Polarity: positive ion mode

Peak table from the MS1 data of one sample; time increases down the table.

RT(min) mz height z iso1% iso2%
13.35 149.936 6.1e0 - - -
13.36 313.907 1.3e1 - - -
13.36 124.968 1.1e1 - - -
13.36 118.963 6.8e0 - - -
13.36 185.994 6.1e0 - - -
13.38 100.453 8.8e0 - - -
13.40 283.277 1.1e1 - - -
13.42 137.970 1.6e1 - - -
13.42 102.510 1.3e1 - - -
13.42 254.858 8.1e0 - - -
13.42 172.997 6.7e0 - - -
13.42 100.930 3.6e0 - - -
13.43 252.873 1.3e1 - - -
13.43 109.975 7.1e0 - - -
13.43 171.151 6.2e0 - - -
13.43 125.971 5.1e0 - - -
13.45 250.869 1.5e1 - - -
13.45 108.518 1.1e1 - - -
13.45 487.317 1.0e1 - - -
13.45 181.932 9.1e0 - - -
13.45 805.628 6.1e0 - - -
13.47 109.516 8.1e0 - - -
13.47 128.961 6.1e0 - - -
13.48 186.987 3.0e1 - - -
13.48 111.524 2.1e1 - - -
13.48 730.571 8.1e0 - - -
13.48 146.963 5.1e0 - - -
13.50 113.014 7.1e0 - - -
13.50 153.133 7.1e0 - - -
13.50 186.933 5.1e0 - - -
13.52 703.566 1.5e1 - - -
13.52 119.961 7.9e0 - - -
13.52 256.908 5.1e0 - - -
13.53 223.992 1.7e1 - - -
13.53 747.583 1.6e1 - - -
13.53 135.972 1.4e1 - - -
13.53 659.527 1.3e1 - - -
13.53 835.631 9.1e0 - - -
13.53 102.087 8.1e0 - - -
13.55 614.506 2.3e1 1 52 -
13.55 147.946 1.6e1 - - -
13.55 716.580 1.0e1 - - -
13.55 111.974 3.0e0 - - -
13.57 245.889 2.1e1 - - -
13.57 454.400 6.1e0 - - -
13.59 291.907 1.4e1 - - -
13.59 625.290 6.1e0 - - -
13.59 154.971 5.1e0 - - -
13.59 100.935 4.1e0 - - -
13.60 142.994 2.2e1 - - -
13.60 161.976 7.1e0 - - -
13.60 848.666 5.1e0 - - -
13.62 141.993 1.3e1 - - -
13.62 149.027 1.1e1 - - -
13.64 100.959 1.9e1 - - -
13.64 118.963 7.1e0 - - -
13.65 185.932 1.0e1 - - -
13.65 116.957 7.9e0 - - -
13.65 804.620 7.1e0 - - -
13.65 188.984 6.1e0 - - -
13.65 773.575 6.1e0 - - -
13.65 805.618 6.1e0 - - -
13.65 102.130 4.1e0 - - -
13.67 297.089 1.7e1 - - -
13.67 293.893 1.2e1 - - -
13.69 119.965 1.1e1 - - -
13.69 156.993 7.6e0 - - -
13.70 114.961 1.0e1 - - -
13.70 111.520 9.1e0 - - -
13.70 109.519 6.1e0 - - -
13.72 729.563 2.0e1 1 70 -
13.72 186.928 5.1e0 - - -
13.74 760.610 1.9e1 - - -
13.74 223.998 1.5e1 - - -
13.74 282.289 1.2e1 - - -
13.74 496.430 7.1e0 - - -
13.76 113.021 8.1e0 - - -
13.76 154.975 6.1e0 - - -
13.76 715.206 6.1e0 - - -
13.76 179.082 6.1e0 - - -
13.77 147.951 1.5e1 - - -
13.77 184.934 1.0e1 - - -
13.77 171.159 7.2e0 - - -
13.79 391.293 1.3e1 - - -
13.79 103.966 9.9e0 - - -
13.79 171.154 7.1e0 - - -
13.79 128.037 7.1e0 - - -
13.79 102.972 6.1e0 - - -
13.81 135.974 1.3e1 - - -
13.81 374.820 5.1e0 - - -
13.82 482.423 2.6e1 - - -
13.82 659.538 2.0e1 - - -
13.82 438.388 1.6e1 - - -
13.82 641.495 1.3e1 - - -
13.84 186.990 2.1e1 - - -
13.84 672.541 1.3e1 - - -
13.84 116.966 8.1e0 - - -
13.84 484.399 7.1e0 - - -
13.86 748.578 8.1e0 - - -
13.86 137.964 7.7e0 - - -
13.87 133.983 2.2e1 - - -
13.87 112.969 6.1e0 - - -
13.89 584.478 1.1e1 - - -
13.89 172.988 6.5e0 - - -
13.89 153.135 6.1e0 - - -
13.89 795.604 5.1e0 - - -
13.89 146.966 3.8e0 - - -
13.91 171.151 8.1e0 - - -
13.91 119.962 7.9e0 - - -
13.93 108.520 1.0e1 - - -
13.94 102.969 5.3e0 - - -
13.96 313.916 1.0e1 - - -
13.96 575.417 8.9e0 - - -
13.96 149.026 8.1e0 - - -
13.96 818.644 6.4e0 - - -
13.96 133.931 4.1e0 - - -
13.98 149.938 9.1e0 - - -
13.98 112.523 8.1e0 - - -
13.98 186.934 6.1e0 - - -
13.99 482.413 2.9e1 - - -
13.99 100.968 1.2e1 - - -
13.99 102.511 1.0e1 - - -
13.99 572.476 1.0e1 - - -
13.99 749.571 4.1e0 - - -
14.01 186.985 2.6e1 - - -
14.01 100.962 1.7e1 - - -
14.01 672.561 1.1e1 - - -
14.01 181.933 1.0e1 - - -
14.01 224.991 6.1e0 - - -
14.03 527.457 2.0e1 - - -
14.03 760.612 1.6e1 - - -
14.03 183.969 8.1e0 - - -
14.03 751.539 5.1e0 - - -
14.04 427.389 2.2e1 - - -
14.04 137.966 9.1e0 - - -
14.06 149.942 1.6e1 - - -
14.06 377.344 1.3e1 - - -
14.06 730.584 1.2e1 - - -
14.06 298.093 7.1e0 - - -
14.06 184.930 7.1e0 - - -
14.06 189.934 5.1e0 - - -
14.10 482.423 3.0e1 - - -
14.10 141.987 1.2e1 - - -
14.10 483.416 1.2e1 - - -
14.10 484.400 9.1e0 - - -
14.11 659.532 2.2e1 - - -
14.11 108.517 8.9e0 - - -
14.11 531.400 6.1e0 - - -
14.11 247.887 5.1e0 - - -
14.13 597.484 1.2e1 - - -
14.13 466.416 9.9e0 - - -
14.15 172.991 7.1e0 - - -
14.18 149.942 1.6e1 - - -
14.20 156.993 1.1e1 - - -
14.20 109.515 4.1e0 - - -
14.21 291.895 1.3e1 - - -
14.21 791.611 1.1e1 - - -
14.21 102.132 7.1e0 - - -
14.21 111.522 7.1e0 - - -
14.23 135.973 1.2e1 - - -
14.23 102.100 1.2e1 - - -
14.23 103.968 9.9e0 - - -
14.23 553.430 7.1e0 - - -
14.25 527.450 1.7e1 - - -
14.25 554.478 1.0e1 - - -
14.25 149.027 6.7e0 - - -
14.27 465.399 1.1e1 - - -
14.27 540.456 1.1e1 - - -
14.27 146.962 4.1e0 - - -
14.28 141.957 1.5e1 - - -
14.28 483.425 1.2e1 - - -
14.28 153.129 1.1e1 - - -
14.30 171.154 8.1e0 - - -
14.30 497.434 7.1e0 - - -
14.30 299.082 5.1e0 - - -
14.32 616.506 7.1e0 - - -
14.33 291.901 1.2e1 - - -
14.35 391.296 1.7e1 - - -
14.35 408.374 1.3e1 - - -
14.35 790.611 1.2e1 - - -
14.35 128.032 6.6e0 - - -
14.37 113.969 1.7e1 - - -
14.37 141.965 1.4e1 - - -
14.37 100.962 1.0e1 - - -
14.37 181.924 5.1e0 - - -
14.37 153.963 3.0e0 - - -
14.38 377.346 1.2e1 - - -
14.38 149.937 1.1e1 - - -
14.38 628.519 9.1e0 - - -
14.40 186.990 2.2e1 - - -
14.40 394.363 1.0e1 - - -
14.40 102.510 1.0e1 - - -
14.40 392.322 6.9e0 - - -
14.44 140.996 3.1e1 - - -
14.44 427.394 2.3e1 - - -
14.44 338.352 1.0e1 - - -
14.45 139.995 2.2e1 - - -
14.45 313.913 9.1e0 - - -
14.45 751.557 7.1e0 - - -
14.47 108.517 1.1e1 - - -
